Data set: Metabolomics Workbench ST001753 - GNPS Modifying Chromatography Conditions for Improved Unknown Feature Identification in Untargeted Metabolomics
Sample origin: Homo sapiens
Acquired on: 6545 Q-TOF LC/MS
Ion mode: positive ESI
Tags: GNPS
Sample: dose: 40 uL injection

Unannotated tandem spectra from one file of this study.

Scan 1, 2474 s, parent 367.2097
strong (>30%): 367.2080
medium (5-30%): 44.0504 81.0692 84.9569 95.0476 127.0720 133.1009 134.9638 151.1068 172.0352 179.0984 191.1061 201.0161 280.8702 280.9778 285.0159 293.0752 293.9230 295.1557 307.1392 309.1613 323.9984 349.0076
weak (<5%): 96.9370 101.0588 149.0907 183.0563 207.9889 231.0376 235.0979 274.1875 275.1267 279.0666 293.9794 331.0838 349.1910

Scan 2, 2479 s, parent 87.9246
strong (>30%): 41.0386 42.0332 43.0550 46.0661 46.9874 55.9349
medium (5-30%): 53.9390 55.9573 56.9640 69.9372 70.9407 71.9291 72.9362
weak (<5%): 43.9642 44.9614 59.9271

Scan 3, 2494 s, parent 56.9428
strong (>30%): 55.9346 56.9420
medium (5-30%): 56.0502 56.9648
weak (<5%): 56.0776 56.9995

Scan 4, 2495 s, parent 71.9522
strong (>30%): 57.0580 71.9519
medium (5-30%): 41.0386 42.0343 44.0492 55.0534 55.9573
weak (<5%): 40.0420 42.0043 55.9349 57.0864

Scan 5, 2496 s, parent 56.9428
strong (>30%): 56.9420
medium (5-30%): 41.0409 42.0347
weak (<5%): 41.0271

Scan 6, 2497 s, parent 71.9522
strong (>30%): 57.0574 71.9518
medium (5-30%): 42.0348 43.9507 53.0361 55.0547 55.9341 55.9554 56.0495
weak (<5%): 40.1448 40.3590 42.0806 42.2674 44.0496 53.9655

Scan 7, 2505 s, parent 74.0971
strong (>30%): 46.0650
medium (5-30%): 42.0333 44.0500 45.0573 46.5085 56.9346 74.0976
weak (<5%): 46.1974

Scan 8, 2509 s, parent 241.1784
strong (>30%): 43.0186 57.0690 241.1774
medium (5-30%): 69.0693 77.0366 84.0833 85.0626 95.0474 99.0816 123.0814 123.1156 123.9794 135.8691 153.9310 163.1078 167.8542 169.0612 180.9918 213.1060 223.0753
weak (<5%): 134.8819 164.9608 191.9795

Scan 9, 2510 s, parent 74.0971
strong (>30%): 44.0499 46.0654
medium (5-30%): 41.9563 57.9344
weak (<5%): 45.0591 46.3500 56.9348 74.0955

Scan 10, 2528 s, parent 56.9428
strong (>30%): 55.9348 56.9424
medium (5-30%): 56.0499 56.9660
weak (<5%): 57.0536

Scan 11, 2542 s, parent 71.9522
strong (>30%): 71.9518
medium (5-30%): 42.0351 55.9345 55.9575 56.0493 57.0576
weak (<5%): 40.1825 43.9530 55.0529 57.3313

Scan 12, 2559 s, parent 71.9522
strong (>30%): 71.9515
medium (5-30%): 42.0347 53.0365 55.0540 55.9352 56.0492 57.0571 70.0661
weak (<5%): 44.0486 55.9583

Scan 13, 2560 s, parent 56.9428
strong (>30%): 56.9424
medium (5-30%): 42.0346
weak (<5%): 41.0270

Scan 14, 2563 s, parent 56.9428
strong (>30%): 56.9424
medium (5-30%): 42.0340

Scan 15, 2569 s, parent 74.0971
strong (>30%): 44.0499 45.0570 46.0655 74.0973
medium (5-30%): 42.0331 49.9888 56.9345 57.9330

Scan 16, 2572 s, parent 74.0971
strong (>30%): 42.0353 44.0501 46.0657
medium (5-30%): 56.9351 74.0973
weak (<5%): 46.0905 46.1742 46.4966 55.9340

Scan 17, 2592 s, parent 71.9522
strong (>30%): 71.9520
medium (5-30%): 42.0339 55.0545 55.9571
weak (<5%): 44.0134 44.0493 55.9341 56.0502 57.0576 58.0385

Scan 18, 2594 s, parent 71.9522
strong (>30%): 71.9518
medium (5-30%): 44.0498 55.0549 55.9569 56.0492 57.0575
weak (<5%): 42.0343 55.9330 55.9856 57.4338

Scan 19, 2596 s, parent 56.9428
strong (>30%): 56.9421
weak (<5%): 41.0269

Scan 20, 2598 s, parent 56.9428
strong (>30%): 56.9423
weak (<5%): 40.0257

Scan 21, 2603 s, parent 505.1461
strong (>30%): 113.9634 193.9201 343.1353 423.0919
medium (5-30%): 154.9893 234.9469 325.1237 344.1391 384.1600 424.0955 464.1140
weak (<5%): 161.9687 194.9188 253.1946 271.2041 432.1659

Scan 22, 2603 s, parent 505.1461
strong (>30%): 113.9631 193.9200 343.1344 423.0919
medium (5-30%): 154.9899 234.9472 344.1368 384.1605 424.0943
weak (<5%): 72.9365 202.9956 253.1944 271.2010 323.1100 325.1223 391.1418 432.1705 464.1191

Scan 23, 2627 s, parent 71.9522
strong (>30%): 71.9514
medium (5-30%): 53.9391 55.0537 55.9336 55.9566 56.0494 57.0573
weak (<5%): 42.0326 44.0492

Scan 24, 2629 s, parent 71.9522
strong (>30%): 55.9572 71.9518
medium (5-30%): 44.0131 55.0538 55.9349 57.0585
weak (<5%): 41.7388 42.0359 42.1818 56.0509

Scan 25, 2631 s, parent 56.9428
strong (>30%): 56.9423
weak (<5%): 42.0335

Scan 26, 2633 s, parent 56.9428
strong (>30%): 56.9425
medium (5-30%): 42.0340
weak (<5%): 54.0329

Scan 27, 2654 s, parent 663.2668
strong (>30%): 663.2635
medium (5-30%): 631.2359 645.2578
weak (<5%): 70.0626 72.0798 88.0733 187.1440 188.1463 189.1001 239.0755 264.1310 273.1190 274.1108 287.1415 288.1259 294.1232 305.1476 306.1342 312.1399 318.2127 340.1277 341.1173 352.1176 359.1175 461.2080 493.2421 500.7896 503.7166 562.3027 563.7883 621.2938 632.2415 632.3206 636.7728 639.7338 658.2532

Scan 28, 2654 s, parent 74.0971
strong (>30%): 44.0501 46.0660
medium (5-30%): 42.0340 43.0176 45.0585 56.9343 57.9606 74.0959
weak (<5%): 46.2982 46.4658

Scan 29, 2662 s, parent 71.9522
strong (>30%): 55.9348 71.9518
medium (5-30%): 42.0339 42.0414 44.0136 44.0501 53.0389 55.9576 57.0576
weak (<5%): 40.0763 43.1000 53.9387

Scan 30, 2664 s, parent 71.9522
strong (>30%): 71.9518
medium (5-30%): 44.0508 53.0377 55.0540 55.9349 55.9573 57.0583
weak (<5%): 40.0721 42.0337 56.0506 58.0654

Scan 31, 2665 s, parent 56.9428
strong (>30%): 56.9426
medium (5-30%): 42.0353
weak (<5%): 54.9370

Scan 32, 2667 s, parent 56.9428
strong (>30%): 56.9427
medium (5-30%): 41.0372
weak (<5%): 42.0343 43.0423

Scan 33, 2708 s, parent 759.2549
strong (>30%): 519.1531
medium (5-30%): 235.0642 279.0523 431.1758 475.1624 520.1549
weak (<5%): 476.1670

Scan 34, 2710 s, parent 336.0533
strong (>30%): 251.0362 253.0156
medium (5-30%): 178.9782 179.0146 191.0149 207.0465 209.0255 233.0255 246.0360 249.0195 277.0154
weak (<5%): 202.0441 205.0298 231.0103 254.0191

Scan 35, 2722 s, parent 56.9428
strong (>30%): 55.9347 56.9418
medium (5-30%): 56.0500 56.9650
weak (<5%): 55.9633 57.0523

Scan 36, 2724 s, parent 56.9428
strong (>30%): 55.9347 56.9420
medium (5-30%): 56.0498 56.9649
weak (<5%): 57.0534

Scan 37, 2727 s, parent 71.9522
strong (>30%): 71.9520
medium (5-30%): 42.0351 44.0496 55.9345 55.9577 57.0568
weak (<5%): 56.0496

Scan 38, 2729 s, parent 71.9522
strong (>30%): 71.9517
medium (5-30%): 42.0378 44.0507 55.9344 55.9574 57.0574
weak (<5%): 40.1205 40.2309 43.9517 53.0395 53.9362 55.0540 55.0846

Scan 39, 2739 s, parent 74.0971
strong (>30%): 46.0649 56.9349
medium (5-30%): 41.9572 42.0352 45.0577 56.9662 57.9355 57.9525 74.0968
weak (<5%): 44.0498

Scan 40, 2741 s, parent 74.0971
strong (>30%): 46.0653
medium (5-30%): 41.9581 42.0354 44.0506 56.9356 74.0960
weak (<5%): 57.9329
